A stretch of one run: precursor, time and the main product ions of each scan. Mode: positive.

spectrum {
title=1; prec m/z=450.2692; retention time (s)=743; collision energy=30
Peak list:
57.345, 90 | 67.514, 100 | 99.895, 90 | 103.334, 89 | 109.388, 92 | 115.219, 96
}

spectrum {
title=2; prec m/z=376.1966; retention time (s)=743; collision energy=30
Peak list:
54.120, 86 | 54.484, 91 | 69.560, 93 | 128.697, 98 | 197.340, 83 | 200.716, 96 | 245.944, 100
}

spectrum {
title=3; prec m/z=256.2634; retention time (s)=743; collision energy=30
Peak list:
50.802, 16 | 50.906, 15 | 56.404, 16 | 141.697, 18 | 158.297, 20 | 256.264, 100
}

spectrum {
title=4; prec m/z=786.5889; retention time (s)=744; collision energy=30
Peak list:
86.097, 2 | 113.060, 3 | 184.073, 100 | 185.077, 18 | 186.079, 6 | 246.001, 2 | 786.597, 3
}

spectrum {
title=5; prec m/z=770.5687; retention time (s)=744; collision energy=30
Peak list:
83.014, 5 | 95.085, 7 | 170.058, 13 | 184.073, 100 | 279.876, 5 | 601.518, 51
}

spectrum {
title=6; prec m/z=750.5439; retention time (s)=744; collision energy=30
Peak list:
80.623, 62 | 84.736, 58 | 160.767, 59 | 184.073, 90 | 361.275, 100 | 647.694, 70
}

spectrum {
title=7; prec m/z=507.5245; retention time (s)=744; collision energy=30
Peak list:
56.374, 100 | 84.922, 83 | 87.135, 91 | 107.655, 79 | 122.523, 80 | 161.271, 90 | 236.263, 88 | 250.177, 83
}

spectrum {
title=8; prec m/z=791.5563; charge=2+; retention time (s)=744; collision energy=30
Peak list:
164.122, 23 | 184.073, 28 | 249.319, 21 | 436.803, 24 | 490.330, 100 | 504.348, 67 | 589.524, 24 | 771.712, 30
}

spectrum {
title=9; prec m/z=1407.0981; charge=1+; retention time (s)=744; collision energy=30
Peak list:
377.459, 40 | 611.496, 91 | 735.488, 76 | 794.566, 100
}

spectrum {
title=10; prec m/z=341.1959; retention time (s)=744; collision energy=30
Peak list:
75.154, 86 | 87.299, 96 | 125.384, 100
}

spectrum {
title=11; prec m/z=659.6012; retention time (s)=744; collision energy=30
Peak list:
83.054, 89 | 96.104, 80 | 114.811, 100 | 163.613, 79 | 164.735, 90
}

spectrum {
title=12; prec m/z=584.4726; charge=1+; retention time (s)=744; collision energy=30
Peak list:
73.974, 53 | 89.059, 100 | 98.021, 64 | 99.109, 53 | 121.131, 55 | 133.086, 73 | 281.205, 46 | 455.083, 66
}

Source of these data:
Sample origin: Caenorhabditis elegans
Instrument: Thermo Orbitrap ID-X Tribrid
Genotype: wild type
Medium: NGM plates with OP50, 51 mM NaCl
Method: positive mode lipidomics, C18
Time: day 1 adult
Material: whole worms (day 1 adults)
This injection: sample source: C.Elegans tissue
Dataset: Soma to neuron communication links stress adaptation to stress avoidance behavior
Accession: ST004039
